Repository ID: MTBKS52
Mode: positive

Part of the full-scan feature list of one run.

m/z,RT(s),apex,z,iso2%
508.485,913,3.4e1,-,-
636.645,913,3.3e1,-,-
117.964,913,3.3e1,-,-
533.494,913,1.7e1,-,-
679.686,913,1.4e1,-,-
534.516,913,3.5e1,-,-
603.575,913,2.8e1,-,-
662.677,913,2.5e1,-,-
523.519,913,1.8e1,-,-
114.017,914,3.5e1,-,-
565.563,914,2.4e1,-,-
563.552,914,2.1e1,-,-
188.982,914,1.2e1,-,-
640.698,914,7.2e0,-,-
447.263,914,4.7e1,-,-
512.531,914,3.1e1,-,-
256.912,914,2.9e1,-,-
498.503,914,2.7e1,-,-
616.594,914,2.7e1,-,-
633.617,914,1.7e1,-,-
142.991,915,4.1e1,-,-
560.513,915,3.2e1,-,-
492.461,915,1.9e1,-,-
313.269,915,3.0e1,-,-
338.345,915,2.5e1,-,-
429.327,915,1.1e1,-,-
632.619,916,3.6e1,-,-
666.689,916,2.1e1,-,-
466.422,916,2.1e1,-,-
380.348,916,1.6e1,-,-
302.905,916,1.5e1,-,-
640.665,916,1.5e1,-,-
505.258,916,4.5e1,-,-
646.628,916,3.4e1,-,-
182.193,916,2.0e1,-,-
102.510,916,1.6e1,-,-
537.526,917,2.9e1,-,-
555.570,917,1.9e1,-,-
443.333,917,1.0e1,-,-
592.582,917,4.7e1,-,-
520.501,917,4.0e1,-,-
588.552,917,3.5e1,-,-
484.493,917,2.9e1,-,-
527.538,917,2.0e1,-,-
109.519,917,1.2e1,-,-
187.987,917,1.2e1,-,-
481.469,917,8.1e0,-,-
540.560,918,4.6e1,-,-
453.789,918,4.2e1,-,-
465.262,918,3.8e1,-,-
103.960,918,2.0e1,-,-
124.966,918,1.7e1,-,-
542.574,918,1.7e1,-,-
590.573,918,4.3e1,-,-
634.620,918,4.1e1,-,-
650.670,918,2.6e1,-,-
241.888,918,2.1e1,-,-
656.609,918,2.0e1,-,-
102.091,918,1.7e1,-,-
573.524,918,1.4e1,-,-
608.617,919,5.2e1,-,-
371.109,919,4.8e1,-,-
604.580,919,4.4e1,-,-
559.146,919,3.5e1,-,-
660.628,919,3.3e1,-,-
582.226,919,3.2e1,-,-
690.689,919,2.0e1,-,-
113.521,919,1.6e1,-,-
101.011,919,4.9e1,-,-
534.495,919,3.8e1,-,-
574.541,919,3.4e1,-,-
616.588,919,3.3e1,-,-
595.598,919,3.2e1,-,-
664.677,919,2.7e1,-,-
623.611,919,2.4e1,-,-
458.827,919,6.1e0,-,-
138.980,920,4.6e1,-,-
624.633,920,3.4e1,-,-
561.524,920,2.1e1,-,-
611.653,920,1.5e1,-,-
504.461,920,1.5e1,-,-
508.494,920,4.0e1,-,-
649.653,920,2.1e1,-,-
677.684,920,2.0e1,-,-
156.997,920,2.0e1,-,-
548.522,921,4.5e1,-,-
188.985,921,1.4e1,-,-
582.583,921,4.2e1,-,-
551.545,921,3.6e1,-,-
468.457,921,2.4e1,-,-
688.665,921,2.3e1,-,-
702.697,921,1.8e1,-,-
167.987,921,1.6e1,-,-
186.985,922,5.1e1,-,-
522.504,922,4.6e1,-,-
100.962,922,3.1e1,-,-
610.629,922,3.0e1,-,-
690.674,922,2.8e1,-,-
634.641,922,4.1e1,-,-
525.526,922,2.4e1,-,-
136.024,922,2.2e1,-,-
137.969,922,1.2e1,-,-
506.281,922,1.1e1,-,-
588.562,923,3.5e1,-,-
644.615,923,2.5e1,-,-
665.671,923,2.2e1,-,-
698.668,923,1.8e1,-,-
728.725,923,8.1e0,-,-
313.265,923,3.2e1,-,-
630.607,923,3.0e1,-,-
646.627,923,2.6e1,-,-
666.682,923,2.0e1,-,-
619.593,923,1.8e1,-,-
510.504,924,4.9e1,-,-
574.533,924,4.6e1,-,-
602.567,924,3.5e1,-,-
650.657,924,3.4e1,-,-
511.511,924,2.7e1,-,-
659.613,924,1.7e1,-,-
732.747,924,1.5e1,-,-
101.972,924,1.2e1,-,-
554.566,924,5.3e1,-,-
620.617,924,4.6e1,-,-
560.521,924,4.1e1,-,-
546.509,924,3.4e1,-,-
575.547,924,2.6e1,-,-
102.085,924,1.3e1,-,-
512.522,925,3.7e1,-,-
535.506,925,3.0e1,-,-
593.578,925,2.7e1,-,-
240.888,925,7.1e0,-,-
660.656,925,3.2e1,-,-
676.679,925,3.1e1,-,-
579.563,925,2.8e1,-,-
509.500,925,2.7e1,-,-
690.694,925,2.6e1,-,-
486.520,925,1.1e1,-,-
487.374,925,1.1e1,-,-
576.552,926,4.8e1,-,-
284.913,926,4.4e1,-,-
165.992,926,4.4e1,-,-
622.629,926,4.2e1,-,-
702.682,926,2.3e1,-,-
606.587,926,5.1e1,-,-
594.592,926,4.9e1,-,-
660.635,926,4.0e1,-,-
494.469,926,2.7e1,-,-
167.993,926,1.5e1,-,-
521.498,926,1.5e1,-,-
207.025,926,1.1e1,-,-
172.991,926,1.0e1,-,-
630.594,927,3.7e1,-,-
482.481,927,3.2e1,-,-
605.585,927,2.2e1,-,-
571.496,927,2.0e1,-,-
541.216,927,1.6e1,3,-
685.633,927,1.4e1,-,-
485.493,927,8.1e0,-,-
548.522,927,5.3e1,-,-
658.633,927,3.4e1,-,-
532.490,927,3.2e1,-,-
678.679,927,3.2e1,-,-
689.681,927,1.4e1,-,-
608.614,928,5.1e1,-,-
537.529,928,2.8e1,-,-
649.659,928,2.5e1,-,-
103.960,928,2.5e1,-,-
677.679,928,1.7e1,-,-
149.023,928,8.1e0,-,-
522.500,928,4.5e1,-,-
674.658,928,3.1e1,-,-
633.619,928,2.5e1,-,-
518.469,928,2.2e1,-,-
479.454,928,9.1e0,-,-
170.098,928,7.6e0,-,-
520.495,929,3.4e1,-,-
518.480,929,2.3e1,-,-
598.522,929,1.7e1,-,-
285.910,929,1.0e1,-,-
622.637,930,4.8e1,-,-
520.486,930,3.6e1,-,-
595.607,930,3.1e1,-,-
556.580,930,2.8e1,-,-
482.468,930,2.7e1,-,-
666.672,930,2.5e1,-,-
656.623,930,2.1e1,-,-
927.247,930,1.8e1,1,-
558.495,930,1.8e1,-,-
502.440,930,1.1e1,-,-
486.509,930,1.0e1,-,-
632.613,930,4.3e1,-,-
593.588,930,3.8e1,-,-
603.580,930,2.4e1,-,-
124.964,930,1.0e1,-,-
644.619,931,3.4e1,-,-
651.661,931,2.6e1,-,-
470.474,931,1.8e1,-,-
505.457,931,1.1e1,-,-
385.270,931,1.0e1,-,-
145.959,931,5.2e1,-,-
